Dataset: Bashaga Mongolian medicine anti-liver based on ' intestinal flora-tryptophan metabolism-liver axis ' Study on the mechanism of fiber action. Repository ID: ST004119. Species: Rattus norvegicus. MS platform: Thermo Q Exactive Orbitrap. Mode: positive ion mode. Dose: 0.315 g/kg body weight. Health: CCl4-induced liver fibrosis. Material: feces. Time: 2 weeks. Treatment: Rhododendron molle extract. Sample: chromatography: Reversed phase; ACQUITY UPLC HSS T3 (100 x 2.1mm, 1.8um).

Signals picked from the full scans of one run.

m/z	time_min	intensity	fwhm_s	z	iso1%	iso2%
110.522	3.05	1.0e6	21	-	-	-
125.964	3.05	8.1e5	103	-	-	-
216.123	3.05	7.2e5	11	-	-	-
140.071	3.05	7.1e5	28	-	-	-
293.150	3.05	6.2e5	23	-	-	-
280.155	3.05	5.0e5	15	-	-	-
100.511	3.05	4.5e5	67	-	-	-
155.070	3.05	3.3e5	13	-	-	-
302.207	3.05	3.1e5	17	-	-	-
294.134	3.05	2.7e5	15	-	-	-
292.129	3.05	2.5e5	13	-	-	-
371.145	3.05	2.5e5	13	-	-	-
206.045	3.08	2.5e6	11	-	-	-
255.134	3.08	2.4e6	27	1	13	-
257.186	3.08	2.2e6	9	-	-	-
281.186	3.08	1.2e6	11	-	-	-
250.201	3.08	1.1e6	15	-	-	-
190.050	3.08	1.0e6	9	-	-	-
114.965	3.08	8.9e5	44	-	-	-
254.102	3.08	8.6e5	15	-	-	-
199.975	3.08	8.5e5	38	-	-	-
116.071	3.08	8.1e5	36	-	-	-
233.129	3.08	6.3e5	13	-	-	-
291.134	3.08	5.6e5	17	-	-	-
301.151	3.08	5.1e5	30	-	-	-
211.144	3.08	4.7e5	25	-	-	-
130.065	3.08	4.4e5	13	-	-	-
112.967	3.08	4.4e5	65	-	-	-
117.960	3.08	4.3e5	63	-	-	-
156.102	3.08	3.7e5	25	-	-	-
250.144	3.08	3.7e5	17	-	-	-
286.176	3.08	3.4e5	30	-	-	-
268.166	3.08	2.9e5	46	-	-	-
242.139	3.08	2.8e5	15	-	-	-
236.092	3.08	2.5e5	19	-	-	-
331.166	3.08	2.3e5	21	-	-	-
205.097	3.12	2.2e6	13	-	-	-
146.118	3.12	1.6e6	11	-	-	-
303.006	3.12	1.4e6	9	-	-	-
324.217	3.12	1.3e6	9	-	-	-
198.113	3.12	1.2e6	17	-	-	-
172.520	3.12	1.2e6	9	-	-	-
313.139	3.12	1.1e6	11	-	-	-
156.991	3.12	1.1e6	78	-	-	-
235.144	3.12	1.0e6	17	-	-	-
146.060	3.12	1.0e6	11	-	-	-
327.191	3.12	9.9e5	25	-	-	-
207.077	3.12	8.7e5	9	-	-	-
172.957	3.12	8.7e5	36	-	-	-
555.318	3.12	7.8e5	6	-	-	-
305.150	3.12	7.3e5	17	-	-	-
285.181	3.12	7.3e5	13	-	-	-
381.227	3.12	7.2e5	13	-	-	-
288.181	3.12	6.9e5	11	-	-	-
178.991	3.12	6.7e5	58	-	-	-
249.123	3.12	6.6e5	26	-	-	-
183.102	3.12	6.5e5	13	-	-	-
346.115	3.12	6.1e5	9	1	38	-
296.150	3.12	6.1e5	11	-	-	-
264.159	3.12	6.1e5	11	-	-	-
222.149	3.12	6.0e5	17	-	-	-
111.985	3.12	5.9e5	40	-	-	-
166.991	3.12	5.8e5	40	-	-	-
351.192	3.12	5.6e5	15	-	-	-
125.987	3.12	4.9e5	65	-	-	-
252.160	3.12	4.7e5	11	-	-	-
191.118	3.12	4.6e5	11	-	-	-
277.155	3.12	4.2e5	17	-	-	-
291.170	3.12	4.1e5	26	-	-	-
363.192	3.12	4.1e5	19	-	-	-
262.165	3.12	4.1e5	19	-	-	-
328.223	3.12	3.9e5	11	-	-	-
187.181	3.12	3.9e5	15	-	-	-
303.134	3.12	3.6e5	11	-	-	-
282.170	3.12	3.6e5	21	-	-	-
338.208	3.12	3.5e5	11	-	-	-
357.213	3.12	3.1e5	9	-	-	-
174.954	3.12	3.0e5	19	-	-	-
294.170	3.12	2.8e5	23	-	-	-
245.128	3.12	2.8e5	11	-	-	-
125.060	3.12	2.4e5	42	-	-	-
192.102	3.12	2.1e5	21	-	-	-
366.202	3.12	1.8e5	23	-	-	-
385.176	3.15	2.4e6	6	-	-	-
311.196	3.15	1.4e6	11	-	-	-
217.134	3.15	1.3e6	9	-	-	-
335.160	3.15	1.3e6	11	-	-	-
168.066	3.15	9.4e5	11	-	-	-
281.022	3.15	9.0e5	6	-	-	-
383.182	3.15	8.9e5	15	-	-	-
341.171	3.15	6.4e5	34	-	-	-
337.140	3.15	3.6e5	21	-	-	-
287.139	3.15	3.6e5	9	-	-	-
285.108	3.15	3.3e5	32	-	-	-
296.186	3.15	3.2e5	15	-	-	-
348.192	3.15	2.8e5	15	-	-	-
165.983	3.19	2.4e6	49	-	-	-
220.155	3.19	2.3e6	17	-	-	-
234.124	3.19	2.2e6	9	-	-	-
249.160	3.19	1.4e6	13	-	-	-
